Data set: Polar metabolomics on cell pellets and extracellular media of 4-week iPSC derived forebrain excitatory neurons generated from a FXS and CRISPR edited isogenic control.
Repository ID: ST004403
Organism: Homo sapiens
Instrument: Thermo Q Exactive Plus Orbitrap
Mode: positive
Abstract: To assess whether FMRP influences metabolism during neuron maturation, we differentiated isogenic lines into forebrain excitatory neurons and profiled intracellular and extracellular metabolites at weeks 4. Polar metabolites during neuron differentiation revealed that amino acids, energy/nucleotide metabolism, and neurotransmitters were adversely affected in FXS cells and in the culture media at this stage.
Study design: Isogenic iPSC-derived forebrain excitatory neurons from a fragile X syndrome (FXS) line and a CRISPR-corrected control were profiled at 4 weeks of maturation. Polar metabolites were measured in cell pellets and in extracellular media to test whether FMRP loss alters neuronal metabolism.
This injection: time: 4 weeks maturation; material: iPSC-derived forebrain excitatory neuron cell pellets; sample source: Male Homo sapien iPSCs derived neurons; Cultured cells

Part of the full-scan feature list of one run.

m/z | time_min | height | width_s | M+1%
134.027 | 4.12 | 2.6e5 | 30 | -
84.056 | 4.12 | 1.9e5 | 128 | -
239.981 | 4.12 | 1.7e5 | 17 | -
135.067 | 4.12 | 1.6e5 | 145 | -
162.103 | 4.12 | 1.2e5 | 87 | -
241.979 | 4.12 | 6.5e4 | 14 | -
182.118 | 4.12 | 6.4e4 | 36 | -
182.081 | 4.12 | 4.6e4 | 16 | -
87.056 | 4.15 | 3.0e5 | 80 | -
146.154 | 4.15 | 6.3e4 | 86 | -
236.073 | 4.15 | 5.9e4 | 13 | -
179.118 | 4.15 | 5.4e4 | 29 | -
270.315 | 4.15 | 4.8e4 | 11 | -
123.041 | 4.17 | 3.7e5 | 108 | -
127.062 | 4.17 | 6.4e4 | 67 | -
245.150 | 4.17 | 6.2e4 | 26 | -
112.040 | 4.17 | 6.1e4 | 19 | -
209.165 | 4.17 | 4.9e4 | 10 | -
228.090 | 4.17 | 4.5e4 | 9 | -
131.118 | 4.19 | 9.7e5 | 23 | -
128.071 | 4.19 | 4.0e5 | 96 | -
257.149 | 4.19 | 3.3e5 | 40 | 16
179.093 | 4.19 | 2.4e5 | 160 | -
125.091 | 4.19 | 9.8e4 | 53 | -
173.129 | 4.19 | 8.3e4 | 37 | -
200.103 | 4.19 | 6.7e4 | 27 | -
137.090 | 4.19 | 6.6e4 | 49 | -
206.067 | 4.19 | 6.1e4 | 27 | -
136.112 | 4.19 | 6.0e4 | 11 | -
88.040 | 4.19 | 5.9e4 | 24 | -
74.061 | 4.22 | 8.2e5 | 7 | -
86.061 | 4.22 | 6.1e5 | 7 | -
137.082 | 4.22 | 5.0e5 | 145 | -
88.113 | 4.22 | 3.5e5 | 73 | -
200.092 | 4.22 | 3.0e5 | 50 | -
116.107 | 4.22 | 2.5e5 | 74 | -
151.087 | 4.22 | 1.4e5 | 138 | -
192.986 | 4.22 | 1.1e5 | 20 | -
183.078 | 4.22 | 7.8e4 | 81 | -
200.237 | 4.22 | 7.1e4 | 60 | -
309.227 | 4.22 | 6.1e4 | 21 | -
156.113 | 4.22 | 5.9e4 | 36 | -
219.135 | 4.24 | 7.4e4 | 23 | -
680.479 | 4.24 | 5.8e4 | 7 | -
173.092 | 4.26 | 5.1e4 | 37 | -
237.164 | 4.26 | 3.9e4 | 10 | -
180.102 | 4.29 | 7.6e5 | 33 | 10
105.045 | 4.29 | 1.3e5 | 41 | -
98.080 | 4.29 | 1.3e5 | 87 | -
180.138 | 4.29 | 1.2e5 | 56 | -
177.077 | 4.29 | 8.2e4 | 110 | -
138.034 | 4.29 | 8.1e4 | 30 | -
229.119 | 4.29 | 5.5e4 | 20 | -
74.061 | 4.31 | 9.9e5 | 7 | 4
264.082 | 4.31 | 3.1e5 | 40 | -
85.029 | 4.31 | 2.4e5 | 17 | -
132.056 | 4.31 | 1.0e5 | 47 | -
222.085 | 4.31 | 1.0e5 | 24 | -
125.038 | 4.31 | 6.6e4 | 11 | -
453.343 | 4.31 | 6.3e4 | 27 | -
240.123 | 4.31 | 6.1e4 | 33 | -
339.264 | 4.31 | 5.8e4 | 23 | -
140.126 | 4.31 | 5.2e4 | 36 | -
95.024 | 4.31 | 4.1e4 | 11 | -
128.954 | 4.34 | 6.3e5 | 13 | -
132.066 | 4.34 | 4.2e5 | 31 | -
220.107 | 4.34 | 2.1e5 | 40 | -
149.092 | 4.34 | 1.7e5 | 24 | -
111.067 | 4.34 | 9.3e4 | 101 | -
124.051 | 4.34 | 6.2e4 | 20 | -
197.128 | 4.34 | 5.1e4 | 11 | -
369.149 | 4.36 | 8.1e4 | 31 | -
244.118 | 4.36 | 7.0e4 | 34 | -
112.062 | 4.36 | 6.1e4 | 17 | -
304.074 | 4.36 | 5.9e4 | 24 | -
221.116 | 4.38 | 1.3e5 | 43 | -
210.112 | 4.38 | 6.4e4 | 23 | -
260.160 | 4.38 | 5.5e4 | 20 | -
137.046 | 4.41 | 1.2e6 | 10 | 6
74.061 | 4.41 | 9.7e5 | 52 | -
126.066 | 4.41 | 6.5e5 | 165 | -
215.139 | 4.41 | 2.6e5 | 47 | -
280.056 | 4.41 | 6.8e4 | 23 | -
220.127 | 4.43 | 1.6e5 | 24 | -
219.136 | 4.43 | 1.1e5 | 16 | -
266.080 | 4.43 | 8.2e4 | 79 | -
144.102 | 4.45 | 1.0e6 | 11 | 10
202.107 | 4.45 | 1.0e6 | 47 | -
162.113 | 4.45 | 3.9e5 | 11 | -
164.082 | 4.45 | 1.6e5 | 137 | -
126.103 | 4.45 | 1.4e5 | 9 | -
191.093 | 4.45 | 1.2e5 | 131 | -
113.091 | 4.45 | 9.0e4 | 61 | -
246.114 | 4.45 | 8.3e4 | 20 | -
260.149 | 4.45 | 7.8e4 | 27 | -
210.134 | 4.48 | 7.8e5 | 26 | -
184.097 | 4.48 | 4.4e5 | 43 | -
90.055 | 4.48 | 3.2e5 | 46 | -
218.150 | 4.48 | 2.2e5 | 19 | -
218.127 | 4.48 | 2.0e5 | 23 | -
324.092 | 4.48 | 1.3e5 | 21 | -
218.153 | 4.48 | 9.1e4 | 20 | -
139.062 | 4.48 | 8.5e4 | 86 | -
302.196 | 4.48 | 7.6e4 | 17 | -
178.086 | 4.48 | 7.2e4 | 23 | -
286.958 | 4.48 | 6.1e4 | 13 | -
290.123 | 4.48 | 5.1e4 | 24 | -
103.055 | 4.50 | 1.2e6 | 6 | -
109.076 | 4.50 | 3.4e5 | 121 | -
139.087 | 4.50 | 2.5e5 | 140 | -
136.048 | 4.50 | 1.9e5 | 16 | -
193.109 | 4.50 | 1.9e5 | 161 | -
160.097 | 4.50 | 1.6e5 | 43 | -
250.043 | 4.50 | 1.1e5 | 10 | -
197.104 | 4.50 | 8.5e4 | 23 | -
119.090 | 4.50 | 6.8e4 | 90 | -
132.077 | 4.50 | 6.0e4 | 7 | -
159.028 | 4.50 | 4.9e4 | 6 | -
178.053 | 4.50 | 4.6e4 | 21 | -
149.082 | 4.53 | 3.6e5 | 130 | -
119.086 | 4.53 | 1.1e5 | 43 | -
405.199 | 4.53 | 9.2e4 | 94 | -
150.078 | 4.53 | 7.6e4 | 99 | -
275.075 | 4.55 | 4.1e5 | 23 | -
428.275 | 4.55 | 1.8e5 | 60 | -
227.085 | 4.55 | 1.8e5 | 37 | -
284.197 | 4.55 | 1.5e5 | 54 | -
203.111 | 4.55 | 1.1e5 | 29 | -
196.108 | 4.55 | 6.9e4 | 19 | -
290.153 | 4.55 | 6.5e4 | 24 | -
245.095 | 4.57 | 1.1e6 | 37 | -
258.074 | 4.57 | 3.7e5 | 14 | -
141.114 | 4.57 | 2.9e5 | 23 | -
220.143 | 4.57 | 2.6e5 | 24 | -
291.049 | 4.57 | 2.3e5 | 21 | -
101.035 | 4.57 | 1.5e5 | 120 | -
115.051 | 4.57 | 1.3e5 | 18 | -
115.064 | 4.57 | 8.7e4 | 11 | -
155.107 | 4.57 | 7.0e4 | 79 | -
126.128 | 4.57 | 6.5e4 | 13 | -
171.146 | 4.57 | 5.4e4 | 14 | -
146.081 | 4.60 | 5.1e5 | 61 | -
267.174 | 4.60 | 3.7e5 | 23 | -
267.077 | 4.60 | 2.1e5 | 20 | -
219.136 | 4.60 | 1.5e5 | 17 | -
199.157 | 4.60 | 1.5e5 | 7 | -
218.118 | 4.60 | 8.2e4 | 11 | -
100.113 | 4.62 | 1.1e6 | 27 | -
102.067 | 4.62 | 2.7e5 | 94 | -
99.067 | 4.62 | 1.7e5 | 35 | -
178.098 | 4.62 | 1.6e5 | 68 | -
159.065 | 4.62 | 1.4e5 | 18 | -
140.107 | 4.62 | 7.8e4 | 97 | -
115.087 | 4.64 | 8.8e5 | 10 | -
260.072 | 4.64 | 3.1e5 | 34 | -
123.067 | 4.64 | 2.5e5 | 168 | -
125.082 | 4.67 | 5.8e5 | 253 | -
85.029 | 4.67 | 3.9e5 | 21 | -
146.118 | 4.67 | 3.6e5 | 30 | -
181.108 | 4.67 | 2.6e5 | 11 | -
196.097 | 4.67 | 2.1e5 | 28 | -
140.969 | 4.67 | 1.9e5 | 24 | -
216.232 | 4.67 | 1.8e5 | 43 | -
228.232 | 4.67 | 1.7e5 | 140 | -
149.071 | 4.67 | 1.6e5 | 162 | -
176.093 | 4.67 | 1.5e5 | 147 | -
140.038 | 4.67 | 1.3e5 | 10 | -
205.108 | 4.67 | 1.3e5 | 64 | -
155.093 | 4.67 | 1.1e5 | 128 | -
109.076 | 4.69 | 3.9e5 | 105 | -
129.066 | 4.69 | 1.9e5 | 20 | -
193.134 | 4.69 | 1.7e5 | 16 | -
161.082 | 4.69 | 1.5e5 | 70 | -
410.175 | 4.69 | 1.3e5 | 7 | -
182.165 | 4.69 | 1.3e5 | 93 | -
391.284 | 4.69 | 1.2e5 | 78 | -
127.050 | 4.69 | 9.3e4 | 74 | -
194.085 | 4.72 | 3.6e5 | 31 | -
258.170 | 4.72 | 3.3e5 | 16 | -
153.077 | 4.72 | 2.1e5 | 71 | -
150.066 | 4.72 | 1.9e5 | 13 | -
213.094 | 4.72 | 1.3e5 | 28 | -
208.064 | 4.72 | 1.1e5 | 7 | -
218.103 | 4.72 | 1.1e5 | 21 | -
191.089 | 4.74 | 3.9e5 | 17 | -
166.016 | 4.74 | 3.8e5 | 20 | -
193.095 | 4.74 | 2.6e5 | 20 | -
184.181 | 4.74 | 1.8e5 | 13 | -
251.077 | 4.74 | 1.3e5 | 14 | -
455.185 | 4.74 | 1.1e5 | 14 | -
244.098 | 4.76 | 1.1e6 | 33 | -
121.078 | 4.76 | 9.7e5 | 10 | -
166.155 | 4.76 | 5.1e5 | 16 | -
397.111 | 4.76 | 3.7e5 | 21 | -
77.039 | 4.76 | 3.1e5 | 11 | -
388.198 | 4.76 | 3.0e5 | 23 | -
244.064 | 4.76 | 2.7e5 | 23 | -
125.108 | 4.76 | 2.6e5 | 34 | -
235.080 | 4.76 | 2.5e5 | 28 | -
99.092 | 4.76 | 2.3e5 | 144 | -
294.155 | 4.76 | 2.0e5 | 18 | -
75.056 | 4.76 | 2.0e5 | 114 | -
404.218 | 4.76 | 1.5e5 | 16 | -
144.138 | 4.76 | 1.5e5 | 31 | -
138.091 | 4.76 | 9.6e4 | 18 | -
188.068 | 4.79 | 9.5e5 | 17 | -
86.061 | 4.79 | 9.1e5 | 45 | -
237.087 | 4.79 | 3.4e5 | 17 | -
224.112 | 4.79 | 3.1e5 | 27 | -
734.568 | 4.79 | 2.8e5 | 21 | -
93.070 | 4.79 | 2.5e5 | 18 | -
761.588 | 4.79 | 2.4e5 | 27 | -
148.076 | 4.81 | 7.8e5 | 16 | -
105.066 | 4.81 | 7.2e5 | 13 | -
223.119 | 4.81 | 7.2e5 | 33 | -
102.047 | 4.81 | 6.0e5 | 17 | -
518.213 | 4.81 | 2.9e5 | 14 | -
106.053 | 4.81 | 2.1e5 | 47 | -
129.139 | 4.81 | 2.1e5 | 31 | -
102.055 | 4.81 | 2.0e5 | 65 | -
200.184 | 4.81 | 2.0e5 | 74 | -
89.108 | 4.81 | 2.0e5 | 121 | -
109.075 | 4.81 | 1.9e5 | 16 | -
125.098 | 4.81 | 1.9e5 | 7 | -
141.077 | 4.81 | 1.5e5 | 97 | -
162.092 | 4.81 | 1.3e5 | 20 | -
215.094 | 4.81 | 1.2e5 | 14 | -
250.051 | 4.83 | 1.0e6 | 30 | -
387.195 | 4.83 | 9.5e5 | 21 | -
330.060 | 4.83 | 8.8e5 | 30 | -
119.073 | 4.83 | 7.0e5 | 10 | -
144.982 | 4.83 | 7.0e5 | 34 | -
161.108 | 4.83 | 6.4e5 | 13 | -
105.070 | 4.83 | 5.0e5 | 13 | -
440.094 | 4.83 | 4.6e5 | 11 | -
302.124 | 4.83 | 4.6e5 | 13 | -
192.102 | 4.83 | 4.4e5 | 16 | -
179.064 | 4.83 | 3.2e5 | 175 | -
132.081 | 4.83 | 2.8e5 | 14 | -
387.271 | 4.83 | 2.7e5 | 14 | -
236.073 | 4.83 | 2.6e5 | 16 | -
94.066 | 4.83 | 2.1e5 | 20 | -
214.099 | 4.83 | 2.0e5 | 21 | -
101.108 | 4.83 | 1.9e5 | 41 | -
278.248 | 4.83 | 1.4e5 | 50 | -
169.133 | 4.83 | 1.4e5 | 24 | -
151.098 | 4.86 | 4.9e5 | 37 | -
121.065 | 4.86 | 4.8e5 | 16 | -
120.038 | 4.86 | 4.3e5 | 17 | -
245.150 | 4.86 | 1.4e5 | 11 | -
140.038 | 4.86 | 1.3e5 | 14 | -
160.097 | 4.86 | 1.3e5 | 23 | -
182.081 | 4.86 | 1.3e5 | 33 | -
121.076 | 4.86 | 1.3e5 | 26 | -
218.104 | 4.86 | 1.1e5 | 9 | -
166.100 | 4.88 | 6.0e5 | 20 | -
166.075 | 4.88 | 4.9e5 | 20 | -
250.080 | 4.88 | 4.9e5 | 14 | -
136.076 | 4.88 | 4.8e5 | 24 | -
175.002 | 4.88 | 4.1e5 | 10 | -
760.584 | 4.88 | 3.7e5 | 31 | -
241.155 | 4.88 | 2.7e5 | 43 | -
462.076 | 4.88 | 1.8e5 | 20 | -
90.055 | 4.88 | 1.6e5 | 13 | -
200.054 | 4.88 | 1.4e5 | 10 | -
394.161 | 4.88 | 1.3e5 | 20 | -
175.098 | 4.90 | 3.2e5 | 222 | -
217.155 | 4.90 | 3.0e5 | 27 | -
173.110 | 4.90 | 1.9e5 | 9 | -
182.104 | 4.90 | 1.5e5 | 13 | -
245.101 | 4.90 | 1.4e5 | 24 | -
253.122 | 4.93 | 2.1e5 | 16 | -
206.139 | 4.93 | 1.9e5 | 21 | -
284.197 | 4.93 | 1.7e5 | 13 | -
145.134 | 4.93 | 1.4e5 | 16 | -
103.076 | 4.93 | 1.3e5 | 7 | -
132.066 | 4.93 | 1.1e5 | 9 | -
340.259 | 4.93 | 7.6e4 | 7 | -
81.045 | 4.95 | 3.7e5 | 17 | -
108.056 | 4.95 | 2.3e5 | 160 | -
184.108 | 4.95 | 1.3e5 | 9 | -
188.093 | 4.95 | 1.3e5 | 10 | -
144.077 | 4.95 | 1.1e5 | 18 | -
138.055 | 4.95 | 8.3e4 | 9 | -
149.082 | 4.97 | 4.7e5 | 31 | -
236.043 | 4.97 | 2.0e5 | 14 | -
182.165 | 4.97 | 1.6e5 | 21 | -
372.319 | 4.97 | 1.5e5 | 162 | -
114.128 | 4.97 | 1.4e5 | 30 | -
128.107 | 4.97 | 1.1e5 | 9 | -
174.076 | 4.97 | 1.1e5 | 10 | -
156.991 | 4.97 | 9.1e4 | 7 | -
404.185 | 5.00 | 1.1e6 | 14 | 21
220.069 | 5.00 | 1.1e6 | 14 | -
283.070 | 5.00 | 9.0e5 | 16 | -
101.071 | 5.00 | 7.7e5 | 37 | -
137.082 | 5.00 | 5.3e5 | 87 | -
138.103 | 5.00 | 3.4e5 | 55 | -
279.059 | 5.00 | 2.9e5 | 20 | -
128.082 | 5.00 | 2.7e5 | 168 | -
472.176 | 5.00 | 2.5e5 | 20 | -
482.197 | 5.00 | 2.1e5 | 10 | -
155.082 | 5.00 | 1.9e5 | 162 | -
164.082 | 5.00 | 1.8e5 | 17 | -
165.077 | 5.00 | 1.6e5 | 24 | -
163.075 | 5.00 | 1.4e5 | 17 | -
155.154 | 5.00 | 1.3e5 | 10 | -
189.114 | 5.00 | 1.2e5 | 10 | -
136.087 | 5.02 | 6.8e5 | 58 | -
228.098 | 5.02 | 5.8e5 | 28 | -
278.065 | 5.02 | 2.9e5 | 20 | -
678.192 | 5.02 | 1.4e5 | 9 | -
458.167 | 5.02 | 1.4e5 | 10 | -
239.118 | 5.05 | 4.6e5 | 10 | -
207.108 | 5.05 | 1.2e5 | 10 | -
108.081 | 5.05 | 1.2e5 | 18 | -
521.169 | 5.07 | 3.7e5 | 17 | -
710.273 | 5.07 | 3.1e5 | 7 | -
277.199 | 5.07 | 2.5e5 | 11 | -
720.294 | 5.07 | 2.1e5 | 8 | -
416.373 | 5.07 | 2.0e5 | 16 | -
169.097 | 5.07 | 1.9e5 | 11 | -
419.195 | 5.07 | 1.8e5 | 13 | -
193.133 | 5.07 | 1.6e5 | 21 | -
781.248 | 5.07 | 1.4e5 | 9 | -
327.206 | 5.09 | 6.9e5 | 21 | -
148.087 | 5.09 | 3.2e5 | 167 | -
198.124 | 5.09 | 1.8e5 | 21 | -
158.118 | 5.09 | 1.6e5 | 9 | -
123.092 | 5.09 | 1.6e5 | 91 | -
191.093 | 5.09 | 1.5e5 | 13 | -
109.102 | 5.09 | 1.4e5 | 21 | -
115.070 | 5.09 | 1.1e5 | 13 | -
262.165 | 5.12 | 8.1e5 | 28 | -
198.106 | 5.12 | 5.6e5 | 10 | -
85.077 | 5.12 | 4.5e5 | 174 | -
466.197 | 5.12 | 4.3e5 | 16 | -
759.266 | 5.12 | 3.8e5 | 18 | -
164.067 | 5.12 | 2.8e5 | 122 | -
391.284 | 5.12 | 1.9e5 | 17 | -
151.087 | 5.12 | 1.8e5 | 21 | -
81.920 | 5.12 | 1.1e5 | 10 | -
198.176 | 5.14 | 2.7e5 | 14 | -
139.018 | 5.14 | 2.2e5 | 105 | -
105.045 | 5.14 | 2.1e5 | 21 | -
516.163 | 5.14 | 1.5e5 | 11 | -
165.113 | 5.14 | 1.4e5 | 17 | -
568.158 | 5.14 | 1.2e5 | 10 | -
81.045 | 5.16 | 4.4e5 | 14 | -
531.124 | 5.16 | 4.1e5 | 25 | -
501.182 | 5.16 | 3.8e5 | 20 | -
111.069 | 5.16 | 3.5e5 | 25 | -
209.092 | 5.16 | 2.8e5 | 17 | -
126.055 | 5.16 | 2.7e5 | 177 | -
131.082 | 5.16 | 1.5e5 | 23 | -
70.066 | 5.19 | 5.3e5 | 13 | -
198.117 | 5.19 | 4.7e5 | 27 | -
134.071 | 5.19 | 4.4e5 | 38 | -
163.098 | 5.19 | 4.3e5 | 167 | -
117.139 | 5.19 | 3.8e5 | 13 | -
533.124 | 5.19 | 3.8e5 | 27 | -
538.118 | 5.19 | 2.4e5 | 13 | -
152.071 | 5.19 | 2.3e5 | 25 | -
139.050 | 5.19 | 2.2e5 | 20 | -
199.081 | 5.19 | 2.2e5 | 21 | -
137.071 | 5.19 | 1.9e5 | 20 | -
198.069 | 5.21 | 8.7e5 | 17 | -
99.056 | 5.21 | 6.6e5 | 126 | -
197.997 | 5.21 | 5.0e5 | 31 | -
169.080 | 5.21 | 3.3e5 | 23 | -
354.169 | 5.21 | 2.8e5 | 18 | -
150.103 | 5.21 | 2.6e5 | 20 | -
198.102 | 5.23 | 8.1e5 | 11 | -
120.102 | 5.23 | 4.9e5 | 13 | -
753.253 | 5.23 | 2.2e5 | 17 | -
174.128 | 5.23 | 1.8e5 | 21 | -
200.175 | 5.26 | 8.2e5 | 14 | -
438.181 | 5.26 | 6.1e5 | 28 | -
198.179 | 5.26 | 4.0e5 | 21 | -
204.133 | 5.26 | 3.8e5 | 10 | -
342.169 | 5.26 | 2.6e5 | 28 | -
117.074 | 5.26 | 2.2e5 | 20 | -
114.111 | 5.26 | 2.0e5 | 82 | -
158.097 | 5.28 | 4.0e5 | 95 | -
157.134 | 5.28 | 2.5e5 | 18 | -
93.045 | 5.31 | 1.2e6 | 32 | -
76.076 | 5.31 | 9.1e5 | 23 | -
460.215 | 5.31 | 8.5e5 | 44 | -
139.123 | 5.31 | 7.9e5 | 157 | -
154.098 | 5.31 | 5.6e5 | 33 | -
75.100 | 5.31 | 3.5e5 | 28 | -
201.095 | 5.31 | 3.4e5 | 27 | -
146.980 | 5.31 | 2.4e5 | 151 | -
204.113 | 5.33 | 6.4e5 | 13 | -
99.091 | 5.33 | 2.9e5 | 17 | -
82.052 | 5.33 | 2.7e5 | 21 | -
190.108 | 5.33 | 2.6e5 | 8 | -
141.139 | 5.33 | 2.5e5 | 89 | -
534.123 | 5.33 | 2.4e5 | 11 | -
97.042 | 5.33 | 1.9e5 | 6 | -
